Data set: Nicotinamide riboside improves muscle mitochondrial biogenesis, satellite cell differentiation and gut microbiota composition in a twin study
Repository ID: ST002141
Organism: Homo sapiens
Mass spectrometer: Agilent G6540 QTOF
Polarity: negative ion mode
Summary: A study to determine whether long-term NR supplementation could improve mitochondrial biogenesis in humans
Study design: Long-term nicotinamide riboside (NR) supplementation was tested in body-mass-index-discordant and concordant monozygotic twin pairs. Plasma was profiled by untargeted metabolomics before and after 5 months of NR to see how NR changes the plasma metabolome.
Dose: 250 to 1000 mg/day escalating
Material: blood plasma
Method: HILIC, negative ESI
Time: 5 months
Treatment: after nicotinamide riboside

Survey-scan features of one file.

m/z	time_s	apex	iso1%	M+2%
512.995	434	9.8e2	-	-
226.995	435	1.2e3	-	-
653.004	435	9.6e2	-	-
440.996	436	1.5e3	-	-
244.987	436	1.4e3	-	-
324.992	436	1.3e3	-	-
340.997	436	1.2e3	-	-
490.995	436	1.1e3	-	-
584.997	436	1.1e3	-	-
515.000	436	1.0e3	-	-
262.995	436	9.6e2	-	-
300.993	436	1.3e3	-	-
664.995	436	1.1e3	-	-
434.998	436	1.1e3	-	-
532.998	436	1.0e3	-	-
484.995	436	9.6e2	-	-
398.996	436	9.5e2	-	-
338.994	437	1.2e3	-	-
725.002	437	1.1e3	-	-
336.989	437	1.1e3	-	-
554.999	438	1.1e3	-	-
240.994	438	1.0e3	-	-
449.004	438	1.2e3	-	-
256.985	438	1.2e3	-	-
426.991	438	1.1e3	-	-
613.000	438	1.1e3	-	-
552.999	438	1.0e3	-	-
424.992	438	9.8e2	-	-
486.994	439	1.2e3	-	-
406.993	439	1.0e3	-	-
226.992	439	1.0e3	-	-
600.999	439	9.7e2	-	-
346.998	439	1.1e3	-	-
432.996	439	1.1e3	-	-
478.999	439	1.1e3	-	-
248.963	439	9.7e2	-	-
380.994	440	1.0e3	-	-
376.990	441	1.3e3	-	-
274.990	441	1.1e3	-	-
414.995	441	1.1e3	-	-
